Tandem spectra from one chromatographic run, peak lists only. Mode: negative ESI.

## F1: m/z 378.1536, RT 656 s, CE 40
{mz 56.007 intens 73; mz 61.987 intens 999; mz 96.959 intens 79; mz 193.159 intens 117; mz 220.147 intens 312; mz 221.154 intens 520; mz 236.105 intens 453; mz 293.177 intens 271; mz 378.154 intens 773}

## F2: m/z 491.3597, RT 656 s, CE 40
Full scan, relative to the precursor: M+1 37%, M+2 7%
{mz 52.231 intens 321; mz 52.394 intens 350; mz 69.716 intens 349; mz 84.576 intens 324; mz 118.219 intens 329; mz 119.175 intens 329; mz 128.920 intens 373; mz 236.426 intens 393; mz 301.800 intens 999}

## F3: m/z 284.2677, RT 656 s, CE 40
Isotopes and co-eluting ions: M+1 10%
{mz 61.987 intens 35; mz 134.906 intens 31; mz 284.268 intens 999}

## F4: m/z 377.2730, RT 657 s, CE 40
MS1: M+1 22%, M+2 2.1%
{mz 125.986 intens 745; mz 128.067 intens 740; mz 205.830 intens 641; mz 301.785 intens 999; mz 336.789 intens 691}

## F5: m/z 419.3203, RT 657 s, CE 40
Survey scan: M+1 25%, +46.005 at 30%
{mz 59.013 intens 999; mz 102.028 intens 188; mz 216.859 intens 182; mz 255.232 intens 267; mz 337.235 intens 320}

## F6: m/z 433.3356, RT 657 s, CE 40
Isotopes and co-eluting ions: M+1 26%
{mz 55.986 intens 63; mz 57.070 intens 65; mz 59.013 intens 999; mz 203.841 intens 65; mz 301.785 intens 153}

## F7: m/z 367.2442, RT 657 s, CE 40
{mz 123.867 intens 511; mz 202.987 intens 694; mz 280.868 intens 496; mz 301.797 intens 999; mz 328.105 intens 530}

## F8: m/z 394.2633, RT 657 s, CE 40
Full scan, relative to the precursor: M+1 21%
{mz 59.013 intens 421; mz 61.987 intens 999; mz 93.045 intens 153; mz 96.959 intens 159; mz 149.848 intens 130; mz 244.729 intens 138; mz 301.798 intens 231; mz 312.173 intens 345; mz 360.679 intens 156; mz 372.798 intens 150}

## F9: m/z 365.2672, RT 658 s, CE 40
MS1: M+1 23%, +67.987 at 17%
{mz 59.013 intens 177; mz 138.874 intens 57; mz 283.264 intens 999; mz 297.153 intens 197; mz 301.801 intens 120; mz 337.267 intens 58; mz 365.271 intens 322}

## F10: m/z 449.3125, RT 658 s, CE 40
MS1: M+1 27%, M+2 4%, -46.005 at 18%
{mz 66.997 intens 468; mz 126.840 intens 505; mz 169.043 intens 467; mz 218.120 intens 438; mz 301.783 intens 999; mz 311.059 intens 464}

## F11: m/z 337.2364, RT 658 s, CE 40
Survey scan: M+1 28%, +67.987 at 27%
{mz 59.013 intens 197; mz 77.922 intens 55; mz 96.959 intens 75; mz 120.003 intens 57; mz 197.233 intens 58; mz 213.841 intens 52; mz 255.233 intens 999; mz 301.794 intens 77; mz 337.238 intens 202}

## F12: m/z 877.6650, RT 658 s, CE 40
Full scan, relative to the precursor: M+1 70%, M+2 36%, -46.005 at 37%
{mz 301.782 intens 489; mz 317.127 intens 255; mz 318.924 intens 236; mz 699.560 intens 999; mz 732.067 intens 269; mz 741.605 intens 523; mz 769.616 intens 246; mz 831.655 intens 469}

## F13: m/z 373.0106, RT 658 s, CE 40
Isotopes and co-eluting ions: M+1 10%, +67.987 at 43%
{mz 59.013 intens 999; mz 61.987 intens 236; mz 127.000 intens 915; mz 141.016 intens 688; mz 169.890 intens 193; mz 301.803 intens 263; mz 331.267 intens 266}

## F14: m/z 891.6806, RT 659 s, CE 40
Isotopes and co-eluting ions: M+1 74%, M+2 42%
{mz 238.046 intens 141; mz 301.784 intens 201; mz 699.559 intens 999; mz 741.615 intens 572; mz 831.657 intens 535}

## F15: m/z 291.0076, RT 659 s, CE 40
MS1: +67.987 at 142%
{mz 59.013 intens 999; mz 61.987 intens 340; mz 68.090 intens 84; mz 79.956 intens 260; mz 127.000 intens 912; mz 141.016 intens 382; mz 195.997 intens 86}

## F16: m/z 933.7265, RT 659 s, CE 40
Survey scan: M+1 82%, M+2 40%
{mz 153.000 intens 100; mz 301.767 intens 127; mz 301.810 intens 330; mz 413.329 intens 94; mz 519.473 intens 92; mz 741.611 intens 999; mz 873.704 intens 326}

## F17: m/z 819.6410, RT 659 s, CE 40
{mz 59.244 intens 151; mz 64.636 intens 184; mz 70.863 intens 141; mz 150.477 intens 185; mz 287.512 intens 157; mz 301.798 intens 301; mz 627.521 intens 999; mz 759.624 intens 651}

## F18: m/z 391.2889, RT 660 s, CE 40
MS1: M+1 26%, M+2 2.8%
{mz 59.013 intens 999}

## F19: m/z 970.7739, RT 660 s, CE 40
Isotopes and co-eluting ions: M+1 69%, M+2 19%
{mz 101.091 intens 824; mz 301.797 intens 960; mz 398.026 intens 974; mz 705.027 intens 999; mz 742.813 intens 888}

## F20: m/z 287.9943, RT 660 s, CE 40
{mz 53.986 intens 41; mz 59.013 intens 999; mz 61.987 intens 50; mz 158.938 intens 48; mz 199.857 intens 40; mz 203.972 intens 59; mz 227.974 intens 49}

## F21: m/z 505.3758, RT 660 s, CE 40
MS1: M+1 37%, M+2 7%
{mz 59.013 intens 999; mz 445.354 intens 88}

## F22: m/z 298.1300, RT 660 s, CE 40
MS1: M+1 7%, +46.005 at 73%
{mz 60.974 intens 349; mz 61.988 intens 59; mz 87.889 intens 55; mz 166.032 intens 190; mz 179.910 intens 59; mz 183.012 intens 114; mz 184.015 intens 109; mz 184.043 intens 999; mz 257.937 intens 52}

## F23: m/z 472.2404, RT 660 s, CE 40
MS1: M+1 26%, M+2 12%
{mz 61.987 intens 999; mz 179.801 intens 162; mz 305.861 intens 156; mz 450.129 intens 169; mz 460.134 intens 137}

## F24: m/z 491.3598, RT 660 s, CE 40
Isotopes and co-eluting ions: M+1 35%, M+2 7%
{mz 52.455 intens 475; mz 53.092 intens 462; mz 56.276 intens 444; mz 63.577 intens 502; mz 118.198 intens 450; mz 129.485 intens 436; mz 150.367 intens 428; mz 301.803 intens 999}

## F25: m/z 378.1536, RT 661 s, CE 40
{mz 61.987 intens 999; mz 96.959 intens 168; mz 193.159 intens 115; mz 220.147 intens 279; mz 221.154 intens 510; mz 236.105 intens 349; mz 293.178 intens 195; mz 301.797 intens 146; mz 360.141 intens 109; mz 378.155 intens 537}

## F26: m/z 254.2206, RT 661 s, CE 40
{mz 55.933 intens 62; mz 147.835 intens 75; mz 153.912 intens 65; mz 186.113 intens 112; mz 198.078 intens 74; mz 254.220 intens 999}

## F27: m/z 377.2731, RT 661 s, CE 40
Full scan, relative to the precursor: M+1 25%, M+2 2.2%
{mz 63.322 intens 325; mz 83.977 intens 293; mz 88.144 intens 264; mz 107.452 intens 319; mz 301.791 intens 999}

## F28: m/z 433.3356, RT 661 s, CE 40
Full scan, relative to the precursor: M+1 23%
{mz 59.012 intens 999; mz 123.949 intens 78; mz 143.969 intens 67; mz 214.966 intens 69; mz 301.780 intens 105; mz 351.251 intens 77}

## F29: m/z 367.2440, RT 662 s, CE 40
{mz 57.553 intens 552; mz 61.837 intens 657; mz 89.253 intens 585; mz 93.670 intens 565; mz 147.176 intens 656; mz 301.792 intens 999; mz 348.567 intens 685}

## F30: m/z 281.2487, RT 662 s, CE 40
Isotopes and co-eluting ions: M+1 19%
{mz 229.266 intens 5; mz 281.248 intens 999}

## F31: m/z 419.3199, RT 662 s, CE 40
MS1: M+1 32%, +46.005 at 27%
{mz 59.013 intens 999; mz 90.005 intens 189; mz 257.899 intens 216; mz 301.776 intens 277}

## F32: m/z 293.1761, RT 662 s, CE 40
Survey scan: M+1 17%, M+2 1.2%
{mz 71.013 intens 76; mz 79.956 intens 47; mz 96.959 intens 254; mz 136.088 intens 237; mz 177.092 intens 74; mz 192.115 intens 236; mz 193.159 intens 553; mz 205.123 intens 77; mz 220.146 intens 517; mz 221.154 intens 999; mz 236.105 intens 707; mz 249.186 intens 174; mz 274.880 intens 41; mz 293.177 intens 549}

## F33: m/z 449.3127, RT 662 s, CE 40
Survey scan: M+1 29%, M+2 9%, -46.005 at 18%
{mz 64.162 intens 396; mz 81.604 intens 441; mz 90.444 intens 416; mz 113.591 intens 413; mz 201.878 intens 478; mz 301.794 intens 999; mz 348.058 intens 421}

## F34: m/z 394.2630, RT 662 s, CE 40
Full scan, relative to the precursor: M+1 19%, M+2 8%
{mz 59.013 intens 511; mz 61.987 intens 999; mz 96.960 intens 129; mz 187.900 intens 147; mz 301.800 intens 225; mz 312.174 intens 192; mz 326.188 intens 159}

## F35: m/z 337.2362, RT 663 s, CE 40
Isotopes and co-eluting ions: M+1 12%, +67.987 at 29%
{mz 53.025 intens 57; mz 59.013 intens 186; mz 96.959 intens 122; mz 130.945 intens 59; mz 216.248 intens 80; mz 225.229 intens 64; mz 255.233 intens 999; mz 301.792 intens 162; mz 337.240 intens 139}

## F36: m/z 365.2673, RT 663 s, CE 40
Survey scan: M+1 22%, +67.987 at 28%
{mz 59.013 intens 258; mz 283.265 intens 999; mz 297.153 intens 137; mz 301.800 intens 71; mz 365.267 intens 169}

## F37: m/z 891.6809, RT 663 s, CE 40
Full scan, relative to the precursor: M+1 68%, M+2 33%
{mz 71.979 intens 139; mz 273.859 intens 118; mz 301.786 intens 193; mz 403.328 intens 133; mz 699.560 intens 999; mz 741.607 intens 620; mz 762.606 intens 144; mz 831.666 intens 691; mz 889.879 intens 135}

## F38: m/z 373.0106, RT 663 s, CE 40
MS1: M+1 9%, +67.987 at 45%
{mz 59.012 intens 764; mz 61.987 intens 197; mz 93.929 intens 143; mz 101.049 intens 132; mz 127.000 intens 999; mz 141.016 intens 601; mz 183.230 intens 162; mz 291.996 intens 152; mz 301.795 intens 289; mz 358.280 intens 156}

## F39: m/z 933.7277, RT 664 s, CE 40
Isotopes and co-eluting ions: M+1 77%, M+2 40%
{mz 196.933 intens 85; mz 301.771 intens 253; mz 301.812 intens 270; mz 605.167 intens 89; mz 741.611 intens 999; mz 873.701 intens 319}

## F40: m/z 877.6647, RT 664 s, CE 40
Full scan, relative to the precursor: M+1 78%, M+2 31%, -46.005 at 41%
{mz 81.882 intens 449; mz 301.784 intens 714; mz 699.558 intens 999; mz 741.619 intens 961; mz 831.665 intens 798}

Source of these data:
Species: Homo sapiens
Instrument: Thermo Q Exactive HF hybrid Orbitrap
Preparation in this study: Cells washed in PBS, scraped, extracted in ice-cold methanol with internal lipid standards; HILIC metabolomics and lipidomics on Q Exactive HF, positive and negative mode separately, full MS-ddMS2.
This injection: strain: A549; treatment: mock infection (DMEM only); time: 4 days; material: A549 cells
Data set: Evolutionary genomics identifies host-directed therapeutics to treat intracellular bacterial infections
